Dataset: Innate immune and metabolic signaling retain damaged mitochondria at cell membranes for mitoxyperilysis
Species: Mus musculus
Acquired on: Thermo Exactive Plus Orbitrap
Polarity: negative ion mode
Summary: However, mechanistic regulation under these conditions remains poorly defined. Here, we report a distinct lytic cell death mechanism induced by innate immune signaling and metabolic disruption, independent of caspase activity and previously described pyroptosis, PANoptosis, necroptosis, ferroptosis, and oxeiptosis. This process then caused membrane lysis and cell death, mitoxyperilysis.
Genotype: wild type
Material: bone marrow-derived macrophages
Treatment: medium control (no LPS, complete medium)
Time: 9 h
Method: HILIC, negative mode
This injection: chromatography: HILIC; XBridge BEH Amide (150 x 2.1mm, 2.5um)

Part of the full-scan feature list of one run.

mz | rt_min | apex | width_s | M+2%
137.0278 | 8.32 | 8.9e5 | 7 | -
79.9569 | 8.32 | 4.8e5 | 12 | -
167.8368 | 8.32 | 4.8e5 | 24 | -
183.0332 | 8.32 | 3.7e5 | 7 | -
213.0557 | 8.32 | 2.8e5 | 12 | -
173.0454 | 8.32 | 2.7e5 | 10 | -
79.9560 | 8.32 | 2.1e5 | 10 | -
352.0413 | 8.32 | 1.8e5 | 12 | -
143.0351 | 8.32 | 1.7e5 | 12 | -
115.0764 | 8.32 | 9.1e4 | 10 | -
126.9051 | 8.32 | 8.0e4 | 37 | -
169.0871 | 8.35 | 1.2e6 | 10 | -
159.0300 | 8.35 | 1.0e6 | 17 | -
171.1028 | 8.35 | 6.9e5 | 10 | -
101.0608 | 8.35 | 5.3e5 | 10 | -
87.0450 | 8.35 | 4.5e5 | 7 | -
145.0507 | 8.35 | 3.5e5 | 10 | -
127.0401 | 8.35 | 3.3e5 | 10 | -
197.0819 | 8.35 | 2.9e5 | 10 | -
195.0663 | 8.35 | 2.5e5 | 7 | -
278.1163 | 8.35 | 2.3e5 | 12 | -
183.0663 | 8.35 | 1.7e5 | 10 | -
184.0001 | 8.35 | 1.6e5 | 7 | -
313.2383 | 8.35 | 9.8e4 | 10 | -
280.1137 | 8.35 | 8.0e4 | 12 | -
179.0715 | 8.35 | 6.9e4 | 12 | -
138.0197 | 8.35 | 6.3e4 | 218 | -
139.0765 | 8.35 | 6.2e4 | 10 | -
97.0295 | 8.35 | 6.0e4 | 17 | -
138.9860 | 8.35 | 5.6e4 | 19 | -
201.1133 | 8.39 | 9.7e5 | 7 | -
89.0243 | 8.39 | 9.6e5 | 10 | -
216.9812 | 8.39 | 9.1e5 | 12 | -
163.0402 | 8.39 | 7.6e5 | 10 | -
173.1184 | 8.39 | 7.3e5 | 7 | -
301.1657 | 8.39 | 6.7e5 | 7 | -
185.0820 | 8.39 | 5.6e5 | 10 | -
745.5049 | 8.39 | 5.6e5 | 10 | -
187.0977 | 8.39 | 5.6e5 | 10 | -
157.0871 | 8.39 | 5.2e5 | 12 | -
231.1238 | 8.39 | 5.1e5 | 7 | -
183.1027 | 8.39 | 4.6e5 | 10 | -
101.0244 | 8.39 | 4.5e5 | 14 | -
775.5546 | 8.39 | 4.4e5 | 10 | 18
159.0664 | 8.39 | 3.8e5 | 14 | -
396.0872 | 8.39 | 3.7e5 | 7 | -
149.0608 | 8.39 | 3.4e5 | 10 | -
217.1081 | 8.39 | 3.3e5 | 10 | -
215.0926 | 8.39 | 3.3e5 | 10 | -
719.4895 | 8.39 | 3.2e5 | 10 | -
411.0076 | 8.39 | 3.1e5 | 10 | -
143.0714 | 8.39 | 3.1e5 | 14 | -
721.5059 | 8.39 | 2.7e5 | 10 | -
193.0490 | 8.39 | 2.5e5 | 12 | -
196.0286 | 8.39 | 2.4e5 | 19 | -
159.1028 | 8.39 | 2.4e5 | 7 | -
211.0976 | 8.39 | 2.2e5 | 12 | -
199.0976 | 8.39 | 2.0e5 | 10 | -
771.5223 | 8.39 | 1.9e5 | 12 | -
171.0664 | 8.39 | 1.8e5 | 12 | -
155.0715 | 8.39 | 1.8e5 | 10 | -
267.0907 | 8.39 | 1.7e5 | 12 | -
179.0351 | 8.39 | 1.6e5 | 14 | -
175.0614 | 8.39 | 1.6e5 | 7 | -
113.0245 | 8.39 | 1.5e5 | 12 | -
201.0768 | 8.39 | 1.5e5 | 10 | -
265.0748 | 8.39 | 1.5e5 | 10 | -
99.0088 | 8.39 | 1.5e5 | 14 | -
185.0456 | 8.39 | 1.4e5 | 12 | -
243.0459 | 8.39 | 1.4e5 | 10 | -
141.0558 | 8.39 | 1.3e5 | 14 | -
99.0452 | 8.39 | 1.3e5 | 14 | -
227.1290 | 8.39 | 1.3e5 | 14 | -
213.1133 | 8.39 | 1.2e5 | 10 | -
243.1237 | 8.39 | 1.2e5 | 14 | -
227.0925 | 8.39 | 1.2e5 | 14 | -
162.0197 | 8.39 | 1.1e5 | 17 | -
759.5223 | 8.39 | 1.1e5 | 12 | -
230.9968 | 8.39 | 1.1e5 | 12 | -
358.2423 | 8.39 | 1.1e5 | 10 | -
185.1185 | 8.39 | 1.1e5 | 10 | -
693.4747 | 8.39 | 1.0e5 | 10 | -
187.0614 | 8.39 | 1.0e5 | 10 | -
187.1341 | 8.39 | 1.0e5 | 7 | -
259.1183 | 8.39 | 1.0e5 | 7 | -
265.1078 | 8.39 | 9.8e4 | 10 | -
269.1395 | 8.39 | 9.7e4 | 12 | -
241.1082 | 8.39 | 9.6e4 | 7 | -
203.0927 | 8.39 | 9.3e4 | 10 | -
801.5689 | 8.39 | 9.1e4 | 17 | -
118.9270 | 8.39 | 9.1e4 | 19 | -
186.0772 | 8.39 | 9.1e4 | 19 | -
229.1080 | 8.39 | 8.9e4 | 12 | -
417.2415 | 8.39 | 8.9e4 | 17 | -
204.1029 | 8.39 | 8.6e4 | 10 | -
213.0768 | 8.39 | 8.3e4 | 12 | -
98.0248 | 8.39 | 8.2e4 | 10 | -
819.5213 | 8.39 | 8.2e4 | 12 | -
413.0043 | 8.39 | 8.2e4 | 12 | -
243.1600 | 8.39 | 7.9e4 | 19 | -
257.1394 | 8.39 | 7.6e4 | 10 | -
341.1974 | 8.39 | 7.3e4 | 19 | -
160.0617 | 8.39 | 7.3e4 | 14 | -
243.1965 | 8.39 | 7.2e4 | 10 | -
285.2071 | 8.39 | 6.9e4 | 17 | -
797.5371 | 8.39 | 6.8e4 | 12 | -
178.0181 | 8.39 | 6.7e4 | 22 | -
199.0614 | 8.39 | 6.6e4 | 10 | -
799.5530 | 8.39 | 6.6e4 | 19 | -
253.0751 | 8.39 | 6.5e4 | 14 | -
127.0765 | 8.39 | 6.5e4 | 14 | -
449.0758 | 8.39 | 6.3e4 | 10 | -
314.0254 | 8.39 | 5.6e4 | 17 | -
237.0769 | 8.39 | 5.6e4 | 17 | -
124.9914 | 8.39 | 4.7e4 | 29 | -
94.9808 | 8.43 | 1.3e6 | 10 | -
734.5369 | 8.43 | 1.2e6 | 7 | -
145.0871 | 8.43 | 8.0e5 | 10 | -
509.2882 | 8.43 | 7.7e5 | 12 | -
166.0180 | 8.43 | 5.7e5 | 22 | -
136.8917 | 8.43 | 5.6e5 | 29 | -
165.0558 | 8.43 | 5.5e5 | 12 | -
71.0135 | 8.43 | 4.9e5 | 10 | -
71.0499 | 8.43 | 4.8e5 | 12 | -
486.1832 | 8.43 | 4.4e5 | 7 | -
239.0595 | 8.43 | 4.1e5 | 12 | -
241.0305 | 8.43 | 3.9e5 | 12 | -
160.0405 | 8.43 | 3.4e5 | 15 | -
271.2277 | 8.43 | 3.0e5 | 10 | -
215.0329 | 8.43 | 2.9e5 | 17 | -
261.0072 | 8.43 | 2.3e5 | 10 | -
370.2785 | 8.43 | 1.9e5 | 10 | -
251.0924 | 8.43 | 1.8e5 | 15 | -
170.0824 | 8.43 | 1.8e5 | 14 | -
447.0789 | 8.43 | 1.6e5 | 12 | -
297.2435 | 8.43 | 1.6e5 | 10 | -
299.2591 | 8.43 | 1.3e5 | 12 | -
300.0394 | 8.43 | 1.1e5 | 22 | -
327.0674 | 8.43 | 1.1e5 | 15 | -
229.1446 | 8.43 | 1.1e5 | 10 | -
176.0356 | 8.43 | 1.1e5 | 12 | -
288.1274 | 8.43 | 1.0e5 | 32 | -
152.9960 | 8.43 | 9.8e4 | 19 | -
133.0507 | 8.43 | 9.1e4 | 10 | -
189.0771 | 8.43 | 8.9e4 | 10 | -
217.0298 | 8.43 | 8.7e4 | 27 | -
426.3409 | 8.43 | 8.7e4 | 10 | -
132.9002 | 8.43 | 8.6e4 | 17 | -
69.0342 | 8.43 | 8.5e4 | 10 | -
315.1814 | 8.43 | 8.4e4 | 15 | -
245.0431 | 8.43 | 6.9e4 | 10 | -
151.0402 | 8.43 | 6.9e4 | 10 | -
507.2726 | 8.43 | 6.8e4 | 10 | -
137.8919 | 8.43 | 6.8e4 | 17 | -
247.1187 | 8.43 | 6.8e4 | 22 | -
257.1758 | 8.43 | 6.6e4 | 17 | -
363.2209 | 8.43 | 6.3e4 | 10 | -
174.0230 | 8.43 | 6.1e4 | 12 | -
273.1343 | 8.43 | 5.9e4 | 12 | -
125.0245 | 8.47 | 1.2e6 | 12 | -
883.5387 | 8.47 | 9.2e5 | 41 | -
857.5234 | 8.47 | 6.7e5 | 39 | -
138.0561 | 8.47 | 5.7e5 | 15 | -
73.0292 | 8.47 | 5.7e5 | 10 | -
766.5200 | 8.47 | 3.0e5 | 15 | 30
135.8948 | 8.47 | 1.6e5 | 29 | -
479.1476 | 8.47 | 1.5e5 | 10 | -
700.5316 | 8.47 | 1.4e5 | 20 | -
182.0460 | 8.47 | 1.4e5 | 12 | -
174.0197 | 8.47 | 1.1e5 | 17 | -
153.0325 | 8.47 | 1.1e5 | 7 | -
873.5549 | 8.47 | 8.1e4 | 36 | -
204.0302 | 8.47 | 7.6e4 | 12 | -
292.0707 | 8.47 | 4.7e4 | 19 | -
400.1015 | 8.47 | 4.5e4 | 20 | -
176.0388 | 8.52 | 1.1e6 | 12 | -
740.5027 | 8.52 | 4.9e5 | 17 | 30
206.0823 | 8.52 | 3.8e5 | 10 | -
738.4869 | 8.52 | 2.2e5 | 10 | -
794.5508 | 8.52 | 1.8e5 | 20 | 26
293.0964 | 8.52 | 1.8e5 | 12 | -
716.5264 | 8.52 | 1.3e5 | 22 | -
742.5414 | 8.52 | 1.2e5 | 20 | -
688.4953 | 8.52 | 1.0e5 | 17 | -
173.0042 | 8.52 | 1.0e5 | 22 | -
98.0612 | 8.52 | 9.9e4 | 12 | -
218.0823 | 8.52 | 9.7e4 | 10 | -
343.0890 | 8.52 | 9.5e4 | 19 | -
173.8292 | 8.52 | 8.5e4 | 34 | -
393.0971 | 8.52 | 7.9e4 | 10 | -
347.0903 | 8.52 | 7.7e4 | 20 | -
271.0408 | 8.52 | 7.3e4 | 20 | -
300.0675 | 8.52 | 7.2e4 | 20 | -
305.0964 | 8.52 | 6.8e4 | 19 | -
871.5391 | 8.52 | 6.6e4 | 39 | -
714.5108 | 8.52 | 6.6e4 | 12 | -
672.4987 | 8.52 | 6.3e4 | 12 | -
855.5084 | 8.52 | 5.2e4 | 17 | -
371.1047 | 8.52 | 5.1e4 | 17 | -
792.5356 | 8.52 | 4.9e4 | 12 | -
